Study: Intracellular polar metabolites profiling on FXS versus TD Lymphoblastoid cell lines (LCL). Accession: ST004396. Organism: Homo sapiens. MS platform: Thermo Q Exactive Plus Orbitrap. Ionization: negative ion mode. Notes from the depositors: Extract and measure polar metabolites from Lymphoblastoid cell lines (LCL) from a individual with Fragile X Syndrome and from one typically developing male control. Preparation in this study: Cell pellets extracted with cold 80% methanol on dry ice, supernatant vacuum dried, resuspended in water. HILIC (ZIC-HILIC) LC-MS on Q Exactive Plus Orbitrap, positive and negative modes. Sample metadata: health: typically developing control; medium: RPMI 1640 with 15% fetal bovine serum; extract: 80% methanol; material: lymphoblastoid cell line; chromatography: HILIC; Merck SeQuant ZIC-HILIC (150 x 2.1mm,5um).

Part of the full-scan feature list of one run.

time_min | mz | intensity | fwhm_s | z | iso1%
0.13 | 117.928 | 3.6e5 | 7 | - | -
0.13 | 155.035 | 5.4e4 | 15 | - | -
0.16 | 143.915 | 1.5e5 | 34 | - | -
0.16 | 137.940 | 5.4e4 | 15 | - | -
0.16 | 84.019 | 4.6e4 | 7 | - | -
0.23 | 135.944 | 1.2e5 | 16 | - | -
0.28 | 136.051 | 3.5e5 | 7 | - | -
0.28 | 138.066 | 1.9e5 | 17 | - | -
0.28 | 84.019 | 4.5e4 | 6 | - | -
0.30 | 80.964 | 3.0e5 | 55 | - | -
0.30 | 90.008 | 1.8e5 | 12 | - | -
0.45 | 138.066 | 3.4e5 | 6 | - | -
0.47 | 98.023 | 3.9e5 | 17 | - | -
0.47 | 172.062 | 2.9e5 | 10 | - | -
0.47 | 202.073 | 2.4e5 | 9 | - | -
0.47 | 213.089 | 2.3e5 | 10 | - | -
0.47 | 184.062 | 1.8e5 | 25 | - | -
0.47 | 135.067 | 1.8e5 | 7 | - | -
0.47 | 225.089 | 1.8e5 | 6 | - | -
0.47 | 212.094 | 1.7e5 | 7 | - | -
0.47 | 162.078 | 1.6e5 | 25 | - | -
0.47 | 214.073 | 1.6e5 | 22 | - | -
0.47 | 183.067 | 1.6e5 | 32 | - | -
0.47 | 201.078 | 1.5e5 | 9 | - | -
0.47 | 140.045 | 1.5e5 | 9 | - | -
0.47 | 119.060 | 1.5e5 | 13 | - | -
0.47 | 188.057 | 1.3e5 | 23 | - | -
0.47 | 151.050 | 1.3e5 | 6 | - | -
0.47 | 156.056 | 1.2e5 | 9 | - | -
0.47 | 176.046 | 1.2e5 | 7 | - | -
0.47 | 228.089 | 1.2e5 | 9 | - | -
0.47 | 174.067 | 1.2e5 | 25 | - | -
0.47 | 137.046 | 1.1e5 | 6 | - | -
0.47 | 158.071 | 1.1e5 | 26 | - | -
0.47 | 107.037 | 1.0e5 | 15 | - | -
0.47 | 148.062 | 9.6e4 | 6 | - | -
0.47 | 188.093 | 9.5e4 | 25 | - | -
0.47 | 211.073 | 9.0e4 | 22 | - | -
0.47 | 237.089 | 8.9e4 | 10 | - | -
0.47 | 199.062 | 8.6e4 | 12 | - | -
0.47 | 232.084 | 8.6e4 | 3 | - | -
0.47 | 176.057 | 8.5e4 | 7 | - | -
0.47 | 243.100 | 8.4e4 | 3 | - | -
0.47 | 193.072 | 8.2e4 | 20 | - | -
0.47 | 122.071 | 8.2e4 | 25 | - | -
0.47 | 229.084 | 8.2e4 | 3 | - | -
0.47 | 230.105 | 7.9e4 | 10 | - | -
0.47 | 218.068 | 7.7e4 | 7 | - | -
0.47 | 201.089 | 7.5e4 | 7 | - | -
0.47 | 149.035 | 7.5e4 | 10 | - | -
0.47 | 255.100 | 7.4e4 | 3 | - | -
0.47 | 143.036 | 7.2e4 | 6 | - | -
0.47 | 109.003 | 7.1e4 | 12 | - | -
0.47 | 106.048 | 6.9e4 | 12 | - | -
0.47 | 121.003 | 6.7e4 | 6 | - | -
0.47 | 180.077 | 6.5e4 | 19 | - | -
0.47 | 123.066 | 6.4e4 | 6 | - | -
0.47 | 224.094 | 6.3e4 | 3 | - | -
0.47 | 149.054 | 6.1e4 | 22 | - | -
0.47 | 187.081 | 6.0e4 | 10 | - | -
0.47 | 240.089 | 6.0e4 | 3 | - | -
0.47 | 212.057 | 5.9e4 | 7 | - | -
0.47 | 164.065 | 5.4e4 | 6 | - | -
0.47 | 182.046 | 5.3e4 | 10 | - | -
0.47 | 172.051 | 5.2e4 | 10 | - | -
0.47 | 187.073 | 5.1e4 | 7 | - | -
0.47 | 124.014 | 5.1e4 | 6 | - | -
0.47 | 244.084 | 4.9e4 | 4 | - | -
0.47 | 253.085 | 4.8e4 | 3 | - | -
0.47 | 215.093 | 4.8e4 | 4 | - | -
0.47 | 220.084 | 4.7e4 | 6 | - | -
0.47 | 267.100 | 4.7e4 | 4 | - | -
0.47 | 146.046 | 4.7e4 | 9 | - | -
0.47 | 93.044 | 4.6e4 | 23 | - | -
0.47 | 207.088 | 4.6e4 | 12 | - | -
0.47 | 115.029 | 4.4e4 | 10 | - | -
0.50 | 139.061 | 4.0e4 | 20 | - | -
0.59 | 227.105 | 5.7e4 | 3 | - | -
0.59 | 151.039 | 4.7e4 | 12 | - | -
0.64 | 155.035 | 7.9e4 | 12 | - | -
0.64 | 187.073 | 5.0e4 | 10 | - | -
0.64 | 117.045 | 5.0e4 | 15 | - | -
0.67 | 93.008 | 4.0e5 | 15 | - | -
0.67 | 121.040 | 4.0e5 | 206 | - | -
0.67 | 98.023 | 3.8e5 | 19 | - | -
0.67 | 108.019 | 3.7e5 | 23 | - | -
0.67 | 110.035 | 3.7e5 | 25 | - | -
0.67 | 94.003 | 3.5e5 | 6 | - | -
0.67 | 138.066 | 3.4e5 | 19 | - | -
0.67 | 161.046 | 2.3e5 | 15 | - | -
0.67 | 152.046 | 2.3e5 | 15 | - | -
0.67 | 160.051 | 2.1e5 | 32 | - | -
0.67 | 135.030 | 2.0e5 | 13 | - | -
0.67 | 138.030 | 2.0e5 | 15 | - | -
0.67 | 190.073 | 1.9e5 | 15 | - | -
0.67 | 216.089 | 1.8e5 | 15 | - | -
0.67 | 116.024 | 1.8e5 | 25 | - | -
0.67 | 158.046 | 1.7e5 | 25 | - | -
0.67 | 132.019 | 1.7e5 | 23 | - | -
0.67 | 120.019 | 1.7e5 | 13 | - | -
0.67 | 191.057 | 1.5e5 | 26 | - | -
0.67 | 115.014 | 1.2e5 | 10 | - | -
0.67 | 132.029 | 1.2e5 | 10 | - | -
0.67 | 159.030 | 1.2e5 | 15 | - | -
0.67 | 203.093 | 1.2e5 | 35 | - | -
0.67 | 98.035 | 1.1e5 | 25 | - | -
0.67 | 174.078 | 1.1e5 | 13 | - | -
0.67 | 200.057 | 1.1e5 | 25 | - | -
0.67 | 151.062 | 1.1e5 | 13 | - | -
0.67 | 177.041 | 1.1e5 | 22 | - | -
0.67 | 147.030 | 1.1e5 | 12 | - | -
0.67 | 178.061 | 1.1e5 | 32 | - | -
0.67 | 97.003 | 1.1e5 | 25 | - | -
0.67 | 179.057 | 1.1e5 | 15 | - | -
0.67 | 104.024 | 1.1e5 | 10 | - | -
0.67 | 196.062 | 1.0e5 | 22 | - | -
0.67 | 205.073 | 1.0e5 | 13 | - | -
0.67 | 84.019 | 8.7e4 | 25 | - | -
0.67 | 169.051 | 8.3e4 | 17 | - | -
0.67 | 142.040 | 8.1e4 | 22 | - | -
0.67 | 199.073 | 8.1e4 | 23 | - | -
0.67 | 218.068 | 7.8e4 | 12 | - | -
0.67 | 189.041 | 7.6e4 | 10 | - | -
0.67 | 89.013 | 7.6e4 | 15 | - | -
0.67 | 158.035 | 7.4e4 | 13 | - | -
0.67 | 109.003 | 6.8e4 | 9 | - | -
0.67 | 108.032 | 6.6e4 | 23 | - | -
0.67 | 185.046 | 6.6e4 | 29 | - | -
0.67 | 158.054 | 6.5e4 | 22 | - | -
0.67 | 154.061 | 6.4e4 | 25 | - | -
0.67 | 142.061 | 5.8e4 | 6 | - | -
0.67 | 190.062 | 5.5e4 | 13 | - | -
0.67 | 180.041 | 5.4e4 | 13 | - | -
0.67 | 170.046 | 5.4e4 | 15 | - | -
0.67 | 215.093 | 5.4e4 | 13 | - | -
0.67 | 217.073 | 5.3e4 | 23 | - | -
0.67 | 187.081 | 5.2e4 | 7 | - | -
0.67 | 160.070 | 5.1e4 | 10 | - | -
0.67 | 182.046 | 5.1e4 | 13 | - | -
0.67 | 143.035 | 5.0e4 | 12 | - | -
0.67 | 112.003 | 5.0e4 | 7 | - | -
0.67 | 92.013 | 4.9e4 | 16 | - | -
0.67 | 152.082 | 4.8e4 | 7 | - | -
0.67 | 218.104 | 4.7e4 | 12 | - | -
0.67 | 149.054 | 4.5e4 | 26 | - | -
0.67 | 220.084 | 4.5e4 | 6 | - | -
0.67 | 151.070 | 4.4e4 | 26 | - | -
0.67 | 146.046 | 4.3e4 | 6 | - | -
0.67 | 125.071 | 4.2e4 | 9 | - | -
0.67 | 264.101 | 4.2e4 | 9 | - | -
0.67 | 178.073 | 4.2e4 | 12 | - | -
0.67 | 215.068 | 4.0e4 | 6 | - | -
0.74 | 147.067 | 2.8e5 | 19 | - | -
0.74 | 100.998 | 9.7e4 | 16 | - | -
0.74 | 136.862 | 5.0e4 | 28 | - | -
0.74 | 137.071 | 4.5e4 | 31 | - | -
0.81 | 97.028 | 4.0e4 | 23 | - | -
0.86 | 100.984 | 2.9e5 | 10 | - | -
0.86 | 213.015 | 4.4e4 | 74 | - | -
0.91 | 76.003 | 1.7e5 | 7 | - | -
0.91 | 168.041 | 5.5e4 | 23 | - | -
0.91 | 185.111 | 5.1e4 | 70 | - | -
0.91 | 73.016 | 4.2e4 | 42 | - | -
0.93 | 182.963 | 4.6e4 | 50 | - | -
1.03 | 101.060 | 3.1e5 | 6 | - | -
1.05 | 99.019 | 2.9e5 | 13 | - | -
1.05 | 267.100 | 5.2e4 | 4 | - | -
1.05 | 160.070 | 4.3e4 | 4 | - | -
1.05 | 167.071 | 4.1e4 | 84 | - | -
1.13 | 116.071 | 5.0e4 | 54 | - | -
1.18 | 81.044 | 3.8e5 | 19 | - | -
1.18 | 138.066 | 3.2e5 | 15 | - | -
1.18 | 94.003 | 2.7e5 | 7 | - | -
1.18 | 76.003 | 2.0e5 | 7 | - | -
1.18 | 76.987 | 1.7e5 | 13 | - | -
1.18 | 116.024 | 1.6e5 | 25 | - | -
1.18 | 135.067 | 1.3e5 | 13 | - | -
1.18 | 98.035 | 1.3e5 | 13 | - | -
1.18 | 117.020 | 1.1e5 | 6 | - | -
1.18 | 84.019 | 1.1e5 | 7 | - | -
1.18 | 115.014 | 9.5e4 | 7 | - | -
1.18 | 104.024 | 9.0e4 | 7 | - | -
1.18 | 100.998 | 8.6e4 | 7 | - | -
1.18 | 148.062 | 7.6e4 | 13 | - | -
1.18 | 137.046 | 7.4e4 | 6 | - | -
1.18 | 155.036 | 7.0e4 | 13 | - | -
1.18 | 211.073 | 6.8e4 | 15 | - | -
1.18 | 199.073 | 6.7e4 | 13 | - | -
1.18 | 123.030 | 6.1e4 | 17 | - | -
1.18 | 72.008 | 6.0e4 | 99 | - | -
1.18 | 112.003 | 5.6e4 | 7 | - | -
1.18 | 126.030 | 5.4e4 | 6 | - | -
1.18 | 194.057 | 4.4e4 | 6 | - | -
1.18 | 218.104 | 4.1e4 | 15 | - | -
1.18 | 154.061 | 4.1e4 | 9 | - | -
1.18 | 151.070 | 4.1e4 | 15 | - | -
1.18 | 125.071 | 4.0e4 | 17 | - | -
1.20 | 147.067 | 3.5e5 | 13 | - | -
1.20 | 177.077 | 2.3e5 | 16 | - | -
1.20 | 135.030 | 1.6e5 | 16 | - | -
1.20 | 158.046 | 1.4e5 | 13 | - | -
1.20 | 191.093 | 1.2e5 | 57 | - | -
1.20 | 146.054 | 1.2e5 | 55 | - | -
1.20 | 188.057 | 1.1e5 | 13 | - | -
1.20 | 159.030 | 9.6e4 | 17 | - | -
1.20 | 176.057 | 7.2e4 | 15 | - | -
1.20 | 176.082 | 7.2e4 | 16 | - | -
1.20 | 169.051 | 6.5e4 | 12 | - | -
1.20 | 203.057 | 6.3e4 | 15 | - | -
1.20 | 189.041 | 5.1e4 | 13 | - | -
1.20 | 149.054 | 5.1e4 | 45 | - | -
1.20 | 143.035 | 5.0e4 | 13 | - | -
1.20 | 155.045 | 5.0e4 | 16 | - | -
1.20 | 164.057 | 4.9e4 | 6 | - | -
1.20 | 207.088 | 4.8e4 | 7 | - | -
1.20 | 187.073 | 4.8e4 | 12 | - | -
1.20 | 145.086 | 4.7e4 | 73 | - | -
1.20 | 119.035 | 4.6e4 | 7 | - | -
1.20 | 201.089 | 4.5e4 | 15 | - | -
1.20 | 109.003 | 4.5e4 | 7 | - | -
1.20 | 217.073 | 4.4e4 | 10 | - | -
1.20 | 117.045 | 4.3e4 | 25 | - | -
1.20 | 158.054 | 4.2e4 | 47 | - | -
1.20 | 172.051 | 4.1e4 | 7 | - | -
1.20 | 157.116 | 4.0e4 | 10 | - | -
1.30 | 100.984 | 3.4e5 | 54 | - | -
1.30 | 132.029 | 1.0e5 | 6 | - | -
1.30 | 122.071 | 6.4e4 | 16 | - | -
1.30 | 126.030 | 5.0e4 | 34 | - | -
1.30 | 137.071 | 4.8e4 | 29 | - | -
1.30 | 154.025 | 4.0e4 | 13 | - | -
1.39 | 140.977 | 4.2e4 | 42 | - | -
1.44 | 172.957 | 5.4e4 | 76 | - | -
1.47 | 82.040 | 3.2e5 | 10 | - | -
1.47 | 170.046 | 5.0e4 | 10 | - | -
1.47 | 95.060 | 4.3e4 | 9 | - | -
1.47 | 172.051 | 4.0e4 | 9 | - | -
1.59 | 138.066 | 2.7e5 | 17 | - | -
1.59 | 76.987 | 1.9e5 | 7 | - | -
1.59 | 76.003 | 1.8e5 | 7 | - | -
1.59 | 100.998 | 1.2e5 | 6 | - | -
1.59 | 115.014 | 9.4e4 | 22 | - | -
1.59 | 147.030 | 9.2e4 | 32 | - | -
1.59 | 84.019 | 6.9e4 | 16 | - | -
1.59 | 94.040 | 6.8e4 | 17 | - | -
1.59 | 176.057 | 6.6e4 | 16 | - | -
1.59 | 154.061 | 5.9e4 | 23 | - | -
1.59 | 180.077 | 5.8e4 | 16 | - | -
1.59 | 223.074 | 5.0e4 | 6 | - | -
1.59 | 217.073 | 4.8e4 | 10 | - | -
1.59 | 101.981 | 4.8e4 | 6 | - | -
1.59 | 111.044 | 4.6e4 | 82 | - | -
1.59 | 159.102 | 4.2e4 | 70 | - | -
1.61 | 107.037 | 1.1e5 | 31 | - | -
1.61 | 239.105 | 7.6e4 | 26 | - | -
1.61 | 108.032 | 6.6e4 | 12 | - | -
1.61 | 218.068 | 6.6e4 | 23 | - | -
1.61 | 224.094 | 5.8e4 | 19 | - | -
1.61 | 189.041 | 5.7e4 | 15 | - | -
1.61 | 141.030 | 5.5e4 | 17 | - | -
1.61 | 135.038 | 5.0e4 | 25 | - | -
1.61 | 187.073 | 4.7e4 | 22 | - | -
1.61 | 218.104 | 4.7e4 | 19 | - | -
1.61 | 130.050 | 4.0e4 | 15 | - | -
1.61 | 95.060 | 4.0e4 | 10 | - | -
1.64 | 90.970 | 4.2e4 | 74 | - | -
1.66 | 141.127 | 6.4e4 | 80 | - | -
1.69 | 157.116 | 4.0e4 | 13 | - | -
1.71 | 82.040 | 4.3e5 | 85 | - | -
1.71 | 94.003 | 2.5e5 | 16 | - | -
1.71 | 132.029 | 7.9e4 | 20 | - | -
1.71 | 83.013 | 5.0e4 | 86 | - | -
1.71 | 119.035 | 4.4e4 | 22 | - | -
1.76 | 73.016 | 4.6e4 | 9 | - | -
1.78 | 148.062 | 5.1e4 | 9 | - | -
1.81 | 332.174 | 8.3e4 | 10 | 2 | 44
1.81 | 273.128 | 5.7e4 | 12 | - | -
1.83 | 747.520 | 1.7e5 | 12 | - | -
1.83 | 909.551 | 6.5e4 | 7 | - | -
1.84 | 489.279 | 1.6e5 | 9 | 1 | 32
1.84 | 465.305 | 1.0e5 | 8 | 1 | 29
1.84 | 433.141 | 5.7e4 | 6 | - | -
1.84 | 666.061 | 5.2e4 | 9 | - | -
1.86 | 788.549 | 3.3e5 | 10 | 1 | 57
1.86 | 836.547 | 2.3e5 | 10 | 1 | 58
1.86 | 834.532 | 2.2e5 | 9 | 1 | 72
1.86 | 883.537 | 1.7e5 | 10 | 1 | 59
1.86 | 547.284 | 1.5e5 | 9 | 1 | 30
1.86 | 812.547 | 1.4e5 | 9 | 1 | 52
1.86 | 810.531 | 9.9e4 | 6 | - | -
1.86 | 911.568 | 9.7e4 | 7 | - | -
1.86 | 760.516 | 8.9e4 | 6 | - | -
1.86 | 417.769 | 8.8e4 | 10 | 2 | 69
1.86 | 786.532 | 8.7e4 | 9 | - | -
1.86 | 462.964 | 7.2e4 | 7 | - | -
1.86 | 863.566 | 5.9e4 | 6 | - | -
1.86 | 99.080 | 5.8e4 | 80 | - | -
1.86 | 392.762 | 5.4e4 | 9 | - | -
1.86 | 417.264 | 4.9e4 | 7 | - | -
1.86 | 412.967 | 1.3e5 | 7 | 1 | 12
1.86 | 421.228 | 1.1e5 | 10 | 1 | 28
1.86 | 368.977 | 8.2e4 | 9 | - | -
1.86 | 349.242 | 7.4e4 | 10 | - | -
1.86 | 418.974 | 5.3e4 | 6 | - | -
1.88 | 318.980 | 2.2e5 | 7 | - | -
1.88 | 393.769 | 1.6e5 | 8 | 2 | 53
1.88 | 861.552 | 1.2e5 | 7 | 1 | 43
1.88 | 321.211 | 1.0e5 | 7 | 1 | 24
1.88 | 773.535 | 6.1e4 | 9 | - | -
1.88 | 165.019 | 4.9e4 | 41 | - | -
1.88 | 250.145 | 4.4e4 | 7 | - | -
1.88 | 379.754 | 4.3e4 | 9 | - | -
1.88 | 362.970 | 2.5e5 | 6 | 1 | 8
1.88 | 564.345 | 1.9e5 | 7 | 1 | 39
1.88 | 365.343 | 5.0e4 | 9 | - | -
1.88 | 417.211 | 4.9e4 | 12 | - | -
1.90 | 790.542 | 1.9e5 | 11 | 1 | 45
1.90 | 764.525 | 1.8e5 | 11 | 1 | 49
1.90 | 291.201 | 1.1e5 | 14 | - | -
1.90 | 774.545 | 9.8e4 | 19 | - | -
1.90 | 312.973 | 7.6e4 | 7 | - | -
1.90 | 183.010 | 7.2e4 | 6 | - | -
1.90 | 596.335 | 6.1e4 | 10 | 1 | 47
1.90 | 327.254 | 5.4e4 | 11 | - | -
1.90 | 97.028 | 5.3e4 | 36 | - | -
1.90 | 313.079 | 5.0e4 | 10 | - | -
1.90 | 341.179 | 4.8e4 | 11 | - | -
1.90 | 284.114 | 4.6e4 | 6 | - | -
1.90 | 99.044 | 4.5e4 | 86 | - | -
1.90 | 225.796 | 4.3e4 | 6 | - | -
1.90 | 327.233 | 4.0e4 | 7 | - | -
1.91 | 340.204 | 2.5e5 | 10 | - | -
1.91 | 268.984 | 1.3e5 | 6 | - | -
1.91 | 358.224 | 1.2e5 | 10 | 1 | 17
1.91 | 323.169 | 8.9e4 | 10 | - | -
1.91 | 385.215 | 8.5e4 | 9 | - | -
1.91 | 405.769 | 7.3e4 | 7 | - | -
1.91 | 416.762 | 6.3e4 | 12 | - | -
1.91 | 353.199 | 6.0e4 | 13 | - | -
1.91 | 327.164 | 5.7e4 | 9 | - | -
1.91 | 367.359 | 5.5e4 | 14 | - | -
1.91 | 383.292 | 4.5e4 | 7 | - | -
1.91 | 524.277 | 4.4e4 | 4 | - | -
1.91 | 341.270 | 4.0e4 | 16 | - | -
1.93 | 766.542 | 3.8e5 | 19 | 1 | 48
1.93 | 279.126 | 2.5e5 | 14 | - | -
1.93 | 748.530 | 2.1e5 | 16 | 1 | 55
1.93 | 269.249 | 2.0e5 | 14 | 1 | 24
1.93 | 746.516 | 1.8e5 | 14 | - | -
1.93 | 321.220 | 1.3e5 | 9 | - | -
1.93 | 309.154 | 1.2e5 | 10 | 1 | 26
1.93 | 750.547 | 1.1e5 | 24 | - | -
1.93 | 218.986 | 9.2e4 | 6 | - | -
1.93 | 315.137 | 8.6e4 | 7 | - | -
1.93 | 772.531 | 8.2e4 | 9 | - | -
1.93 | 697.292 | 5.8e4 | 10 | - | -
1.93 | 361.158 | 5.7e4 | 9 | - | -
1.93 | 404.761 | 4.3e4 | 7 | - | -
1.93 | 360.240 | 1.8e5 | 8 | 1 | 17
1.93 | 277.185 | 1.5e5 | 25 | 1 | 15
1.93 | 295.138 | 1.3e5 | 7 | - | -
1.93 | 355.168 | 1.2e5 | 11 | - | -
1.93 | 446.074 | 9.6e4 | 9 | - | -
1.93 | 399.158 | 7.9e4 | 7 | - | -
1.93 | 538.520 | 7.8e4 | 9 | 1 | 33
1.93 | 580.340 | 7.3e4 | 10 | - | -
1.93 | 299.223 | 6.5e4 | 13 | - | -
1.93 | 411.323 | 5.8e4 | 9 | - | -
1.93 | 267.233 | 5.5e4 | 14 | - | -
1.93 | 534.490 | 5.4e4 | 9 | - | -
1.93 | 309.281 | 5.4e4 | 9 | - | -
1.93 | 280.237 | 4.2e4 | 20 | - | -
1.93 | 401.210 | 4.1e4 | 6 | - | -
1.93 | 372.203 | 4.0e4 | 7 | - | -
1.95 | 281.143 | 4.1e5 | 6 | 1 | 13
1.95 | 722.515 | 1.8e5 | 11 | 1 | 47
1.95 | 214.073 | 1.5e5 | 10 | - | -
1.95 | 242.176 | 1.4e5 | 9 | - | -
1.95 | 249.154 | 1.0e5 | 2 | - | -
1.95 | 185.046 | 7.9e4 | 10 | - | -
1.95 | 176.082 | 7.4e4 | 6 | - | -
1.95 | 241.084 | 7.2e4 | 11 | - | -
1.95 | 333.171 | 6.9e4 | 14 | - | -
1.95 | 776.559 | 6.2e4 | 9 | - | -
1.95 | 357.184 | 6.2e4 | 10 | - | -
1.95 | 224.094 | 5.9e4 | 9 | - | -
1.95 | 368.317 | 5.5e4 | 10 | - | -
1.95 | 350.307 | 5.2e4 | 9 | - | -
1.95 | 325.158 | 5.0e4 | 13 | - | -
1.95 | 254.148 | 4.4e4 | 4 | - | -
1.96 | 241.217 | 3.7e5 | 13 | 1 | 19
1.96 | 497.168 | 7.9e4 | 10 | - | -
1.96 | 259.119 | 7.3e4 | 7 | - | -
1.96 | 329.270 | 6.1e4 | 9 | - | -
1.96 | 305.140 | 6.0e4 | 10 | - | -
1.96 | 513.307 | 5.7e4 | 10 | - | -
1.96 | 593.131 | 5.4e4 | 9 | 1 | 49
1.96 | 301.239 | 5.4e4 | 11 | - | -
1.96 | 343.167 | 5.3e4 | 6 | - | -
1.98 | 249.186 | 1.6e5 | 7 | - | -
